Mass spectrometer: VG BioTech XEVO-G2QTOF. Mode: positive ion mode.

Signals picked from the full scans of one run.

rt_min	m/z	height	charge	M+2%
2.78	658.154	3.0e2	1	-
2.78	430.243	2.0e2	-	-
2.78	209.091	1.3e2	-	-
2.82	674.144	5.0e2	-	-
2.82	658.145	2.8e2	1	-
2.82	129.053	2.2e2	-	-
2.84	913.288	2.9e2	-	-
2.85	158.082	7.4e2	-	-
2.85	121.064	4.1e2	-	-
2.85	860.290	3.9e2	-	-
2.85	707.195	3.5e2	-	-
2.85	490.187	1.5e2	-	-
2.86	691.192	6.8e2	-	-
2.86	710.193	4.0e2	-	-
2.86	182.985	2.4e2	-	-
2.86	602.212	1.7e2	-	-
2.88	556.279	6.7e2	-	-
2.88	454.644	6.6e2	2	-
2.88	691.182	6.2e2	1	-
2.88	207.101	5.0e2	-	-
2.88	453.637	3.7e2	-	-
2.88	512.252	3.6e2	1	-
2.88	660.155	3.0e2	-	-
2.88	693.207	2.6e2	-	-
2.88	658.179	1.5e2	-	-
2.89	387.143	8.2e2	-	-
2.89	707.178	5.1e2	-	-
2.89	674.162	2.1e2	-	-
2.89	564.191	1.8e2	-	-
2.89	295.064	1.5e2	-	-
2.89	178.048	1.3e2	-	-
2.91	195.063	5.0e2	-	-
2.91	181.086	3.6e2	-	-
2.91	710.220	2.7e2	-	-
2.92	183.064	6.0e2	-	-
2.92	465.098	4.8e2	-	-
2.92	388.151	4.4e2	-	-
2.92	165.093	1.3e2	-	-
2.96	705.160	2.0e2	-	-
2.96	189.092	1.8e2	-	-
2.96	138.057	1.5e2	-	-
2.96	130.010	1.5e2	-	-
2.96	147.077	1.5e2	-	-
2.96	461.183	1.3e2	-	-
2.97	627.156	5.5e2	-	-
2.97	387.651	2.2e2	-	-
2.97	171.992	2.0e2	-	-
2.98	490.171	4.2e2	-	-
2.98	251.137	3.6e2	-	-
2.98	601.190	1.4e2	-	-
2.99	490.176	3.7e2	-	-
2.99	158.003	3.1e2	-	-
2.99	153.055	3.1e2	-	-
2.99	141.958	2.7e2	-	-
2.99	182.988	1.8e2	-	-
2.99	601.220	1.5e2	-	-
3.00	130.966	4.5e2	-	-
3.00	454.650	4.5e2	-	-
3.00	603.205	2.6e2	-	-
3.00	502.262	2.3e2	-	-
3.00	111.019	2.2e2	-	-
3.00	186.951	1.8e2	-	-
3.00	348.147	1.4e2	-	-
3.00	113.963	1.4e2	-	-
3.01	841.334	3.4e2	-	-
3.01	128.950	2.4e2	-	-
3.01	139.038	2.3e2	-	-
3.01	322.635	2.2e2	-	-
3.01	219.177	2.1e2	-	-
3.01	182.078	1.6e2	-	-
3.01	361.108	1.6e2	-	-
3.01	502.241	1.3e2	-	-
3.02	207.103	3.5e2	-	-
3.02	388.157	2.1e2	-	-
3.02	169.976	2.0e2	-	-
3.02	202.948	2.0e2	-	-
3.02	330.134	1.9e2	-	-
3.03	340.194	3.9e2	-	-
3.03	472.243	3.5e2	-	-
3.03	841.301	3.1e2	-	-
3.03	854.312	2.7e2	-	-
3.03	361.092	2.3e2	-	-
3.04	822.310	4.5e2	-	-
3.04	151.076	3.9e2	-	-
3.04	388.142	2.0e2	-	-
3.04	169.088	1.6e2	-	-
3.08	190.050	7.6e2	-	-
3.08	707.193	5.1e2	-	-
3.08	415.646	2.0e2	-	-
3.10	516.238	1.3e2	-	-
3.12	361.096	4.4e2	-	-
3.12	854.339	4.0e2	-	-
3.14	202.121	6.0e2	-	-
3.14	855.340	4.0e2	-	-
3.14	183.065	3.3e2	-	-
3.14	419.128	1.9e2	-	-
3.14	823.317	1.9e2	-	-
3.18	121.065	2.2e2	-	-
3.18	325.090	1.5e2	-	-
3.22	210.120	5.5e2	-	-
3.22	474.179	2.4e2	-	-
3.22	428.147	2.2e2	-	-
3.23	127.075	8.3e2	-	-
3.23	145.028	4.2e2	-	-
3.23	131.087	4.0e2	-	-
3.23	186.957	1.8e2	-	-
3.25	131.084	7.1e2	-	-
3.25	217.155	4.3e2	-	-
3.25	301.129	2.1e2	-	-
3.25	532.184	2.1e2	-	-
3.26	97.028	7.4e2	-	-
3.26	443.117	6.1e2	-	-
3.26	810.322	4.4e2	-	-
3.26	219.175	4.3e2	-	-
3.26	532.176	2.7e2	-	-
3.26	169.049	2.5e2	-	-
3.26	235.166	2.4e2	-	-
3.26	844.252	1.7e2	-	-
3.28	145.049	5.4e2	-	-
3.28	133.049	5.3e2	-	-
3.28	174.076	4.3e2	-	-
3.28	163.063	4.0e2	-	-
3.28	205.083	3.8e2	-	-
3.28	210.124	3.8e2	-	-
3.28	443.109	3.3e2	1	-
3.28	91.053	3.1e2	-	-
3.28	434.232	2.3e2	-	-
3.28	205.096	2.0e2	-	-
3.28	85.027	1.8e2	-	-
3.28	148.061	1.6e2	-	-
3.28	193.047	1.5e2	-	-
3.30	127.038	5.2e2	-	-
3.30	322.128	3.9e2	-	-
3.30	532.197	1.5e2	-	-
3.31	314.070	7.2e2	-	-
3.31	608.293	5.4e2	-	-
3.31	638.269	4.5e2	-	-
3.31	167.108	3.3e2	-	-
3.31	640.280	3.3e2	-	-
3.35	406.210	3.3e2	-	-
3.35	147.931	1.4e2	-	-
3.35	182.981	1.3e2	-	-
3.36	395.066	2.9e2	-	-
3.37	377.146	8.2e2	-	-
3.37	175.148	7.9e2	-	-
3.37	173.134	6.2e2	-	-
3.37	137.057	3.1e2	-	-
3.37	217.159	2.4e2	-	-
3.37	219.180	1.9e2	-	-
3.37	427.176	1.3e2	-	-
3.38	624.270	6.2e2	-	-
3.38	498.222	4.2e2	-	-
3.38	307.090	3.6e2	-	-
3.38	235.172	2.1e2	-	-
3.38	729.294	1.3e2	-	-
3.40	193.051	8.2e2	-	-
3.40	157.049	4.9e2	-	-
3.40	498.233	4.7e2	-	-
3.40	191.145	3.5e2	-	-
3.40	707.180	2.2e2	-	-
3.41	504.187	4.6e2	-	-
3.41	110.020	3.4e2	-	-
3.41	111.046	3.0e2	-	-
3.41	167.144	1.6e2	-	-
3.43	135.082	6.3e2	-	-
3.43	500.241	5.5e2	-	-
3.43	207.067	2.6e2	-	-
3.43	357.609	2.3e2	-	-
3.44	603.229	7.9e2	1	-
3.44	149.024	7.5e2	-	-
3.44	607.283	2.7e2	-	-
3.45	151.075	4.8e2	-	-
3.45	195.068	3.6e2	-	-
3.48	201.164	7.8e2	-	-
3.48	425.156	6.3e2	-	-
3.48	381.226	6.3e2	-	-
3.48	435.161	4.2e2	-	-
3.48	185.079	2.5e2	-	-
3.48	229.148	1.4e2	-	-
3.48	202.951	1.4e2	-	-
3.49	163.111	3.7e2	-	-
3.49	342.135	3.3e2	-	-
3.49	240.159	3.3e2	-	-
3.49	350.117	3.2e2	-	-
3.49	135.117	2.9e2	-	-
3.49	480.183	2.7e2	-	-
3.49	127.037	2.6e2	-	-
3.49	161.133	2.5e2	-	-
3.49	130.008	2.3e2	-	-
3.50	141.054	5.8e2	-	-
3.50	522.198	2.4e2	-	-
3.50	215.076	2.2e2	-	-
3.50	499.200	1.7e2	-	-
3.52	233.084	7.1e2	-	-
3.52	113.059	3.1e2	-	-
3.52	377.062	8.2e2	1	-
3.52	165.056	4.1e2	-	-
3.52	186.957	2.9e2	-	-
3.52	422.114	2.7e2	-	-
3.52	500.230	2.1e2	-	-
3.52	750.306	1.9e2	-	-
3.53	141.957	2.7e2	-	-
3.53	750.324	2.6e2	-	-
3.53	183.101	1.6e2	-	-
3.54	467.231	2.0e2	-	-
3.55	303.138	3.2e2	-	-
3.55	169.979	3.0e2	-	-
3.55	359.105	2.8e2	-	-
3.55	606.264	1.5e2	-	-
3.55	608.268	1.5e2	-	-
3.56	626.314	7.7e2	-	-
3.56	359.167	4.6e2	-	-
3.56	181.050	3.2e2	-	-
3.56	175.150	2.9e2	-	-
3.57	293.101	5.7e2	-	-
3.57	217.158	2.7e2	-	-
3.58	97.029	5.6e2	-	-
3.58	121.028	5.0e2	-	-
3.58	368.020	3.3e2	-	-
3.58	325.111	2.4e2	-	-
3.58	176.070	1.9e2	-	-
3.58	85.029	1.8e2	-	-
3.58	490.203	1.5e2	-	-
3.62	530.258	5.1e2	-	-
3.62	131.086	3.0e2	-	-
3.62	622.275	1.9e2	-	-
3.62	233.156	1.6e2	-	-
3.63	343.085	7.5e2	-	-
3.63	186.954	2.3e2	-	-
3.63	454.232	1.6e2	-	-
3.63	355.095	1.3e2	-	-
3.64	130.965	3.7e2	-	-
3.64	437.147	3.7e2	-	-
3.64	191.144	3.6e2	-	-
3.64	963.243	2.1e2	-	-
3.64	173.132	2.1e2	-	-
3.64	133.103	2.0e2	-	-
3.64	171.994	1.9e2	-	-
3.65	530.247	5.5e2	1	-
3.65	111.019	4.8e2	-	-
3.65	163.111	4.3e2	-	-
3.65	128.950	2.5e2	-	-
3.65	182.986	2.2e2	-	-
3.65	151.038	2.1e2	-	-
3.65	152.107	1.5e2	-	-
3.65	109.101	1.5e2	-	-
3.65	826.325	1.5e2	-	-
3.65	159.116	2.0e2	-	-
3.66	135.080	5.0e2	-	-
3.66	476.190	3.2e2	-	-
3.66	345.134	2.8e2	-	-
3.66	330.131	2.7e2	-	-
3.66	141.092	2.4e2	-	-
3.66	603.233	2.1e2	-	-
3.66	544.219	2.0e2	-	-
3.67	205.090	7.7e2	-	-
3.67	220.181	3.3e2	-	-
3.67	195.063	2.9e2	-	-
3.67	342.135	2.7e2	-	-
3.67	314.133	2.7e2	-	-
3.67	506.197	2.2e2	-	-
3.67	744.236	1.9e2	-	-
3.67	225.168	1.6e2	-	-
3.68	499.258	5.3e2	-	-
3.68	350.048	2.7e2	-	-
3.68	181.122	2.3e2	-	-
3.68	498.224	2.2e2	-	-
3.68	154.992	2.2e2	-	-
3.68	501.234	2.1e2	-	-
3.68	624.283	1.6e2	-	-
3.68	351.157	1.5e2	-	-
3.68	707.181	1.4e2	-	-
3.68	769.324	1.3e2	-	-
3.68	224.168	5.5e2	-	-
3.68	83.085	1.8e2	-	-
3.69	293.098	6.0e2	-	-
3.69	323.112	3.5e2	-	-
3.69	159.043	3.2e2	-	-
3.69	515.123	1.7e2	-	-
3.69	105.068	1.7e2	-	-
3.69	102.013	1.7e2	-	-
3.70	205.085	6.1e2	-	-
3.70	500.236	6.0e2	-	-
3.70	435.194	3.0e2	-	-
3.70	153.053	2.6e2	-	-
3.70	203.181	2.3e2	-	-
3.70	151.075	2.0e2	-	-
3.70	221.190	1.8e2	-	-
3.70	147.121	1.4e2	-	-
3.71	172.096	2.8e2	-	-
3.71	218.103	1.6e2	-	-
3.72	202.118	4.4e2	-	-
3.72	199.989	1.8e2	-	-
3.76	117.069	7.2e2	-	-
3.76	241.108	6.9e2	-	-
3.76	438.236	5.0e2	-	-
3.76	207.098	1.9e2	-	-
3.78	215.128	7.6e2	-	-
3.78	193.048	7.2e2	-	-
3.78	217.071	6.8e2	-	-
3.78	501.086	5.6e2	-	-
3.78	177.090	4.4e2	-	-
3.78	139.039	4.3e2	-	-
3.78	155.106	4.1e2	-	-
3.78	422.151	4.1e2	-	-
3.78	181.048	3.8e2	-	-
3.78	525.214	3.5e2	-	-
3.78	109.030	3.0e2	-	-
3.78	137.096	2.2e2	-	-
3.78	492.218	2.1e2	-	-
3.78	185.116	2.0e2	-	-
3.78	137.060	1.4e2	-	-
3.80	423.151	4.6e2	-	-
3.80	227.123	3.6e2	-	-
3.80	341.161	2.7e2	-	-
3.80	179.106	2.2e2	-	-
3.80	119.085	1.7e2	-	-
3.80	463.155	1.6e2	-	-
3.80	355.100	1.4e2	-	-
3.82	197.118	6.6e2	-	-
3.82	545.240	4.9e2	-	-
3.82	934.264	2.7e2	-	-
3.82	115.036	2.5e2	-	-
3.85	153.128	4.5e2	-	-
3.85	203.180	4.1e2	-	-
3.85	237.182	3.6e2	-	-
3.85	585.233	2.9e2	-	-
3.85	189.098	2.0e2	-	-
3.88	607.278	6.1e2	-	-
3.88	541.208	5.0e2	-	-
3.88	189.090	4.1e2	-	-
3.90	1018.463	5.2e2	-	-
3.90	583.223	3.7e2	-	-
3.90	649.128	1.8e2	-	-
3.90	743.321	1.5e2	-	-
3.92	1020.476	4.2e2	-	-
3.92	521.256	2.7e2	-	-
3.92	627.312	2.0e2	-	-
3.94	608.283	8.2e2	-	-
3.94	626.299	6.3e2	-	-
3.94	467.225	3.0e2	-	-
3.94	622.262	2.6e2	-	-
3.94	130.010	1.8e2	-	-
3.94	178.055	1.3e2	-	-
3.96	608.298	7.8e2	-	-
3.96	608.273	4.5e2	-	-
3.96	501.245	1.6e2	-	-
3.97	498.260	6.7e2	-	-
3.97	599.219	4.9e2	-	-
3.97	185.081	3.7e2	-	-
3.97	606.263	3.6e2	-	-
3.97	220.177	1.7e2	-	-
3.99	169.087	4.4e2	-	-
3.99	139.073	2.3e2	-	-
3.99	207.139	1.5e2	-	-
3.99	573.242	1.4e2	-	-
4.02	506.198	5.7e2	-	-
4.02	151.077	2.9e2	-	-
4.02	161.134	2.1e2	-	-
4.02	253.085	1.5e2	-	-
4.02	355.105	1.4e2	-	-
4.03	186.957	2.4e2	-	-
4.03	188.070	2.1e2	-	-
4.03	107.085	1.5e2	-	-
4.04	688.262	4.1e2	-	-
4.04	127.041	2.6e2	-	-
4.04	701.135	2.5e2	-	-
4.04	110.022	2.5e2	-	-
4.04	178.058	2.5e2	-	-
4.04	147.117	2.3e2	-	-
4.04	624.256	1.5e2	-	-
4.04	158.003	3.6e2	-	-
4.04	233.153	2.6e2	-	-
4.04	116.071	2.1e2	-	-
4.04	358.212	2.1e2	-	-
4.04	195.062	1.7e2	-	-
4.04	188.959	1.5e2	-	-
4.04	141.091	1.3e2	-	-
4.04	811.345	1.3e2	-	-
4.05	752.346	5.9e2	-	-
4.05	706.277	4.3e2	-	-
4.05	339.110	3.9e2	-	-
4.05	225.150	3.3e2	-	-
4.05	492.198	3.0e2	-	-
4.05	159.115	2.1e2	-	-
4.05	585.230	2.1e2	-	-
4.05	707.271	2.0e2	-	-
4.06	752.328	7.9e2	-	-
4.06	133.101	2.7e2	-	-
4.06	376.214	2.3e2	-	-
4.06	130.006	1.5e2	-	-
4.07	182.190	4.5e2	-	-
4.07	541.205	4.1e2	-	-
4.07	612.168	3.9e2	-	-
4.07	169.083	3.5e2	-	-
4.07	191.141	3.3e2	-	-
4.07	622.273	2.3e2	-	-
4.07	112.018	1.8e2	-	-
4.07	227.163	1.3e2	-	-
4.07	654.255	4.7e2	-	-
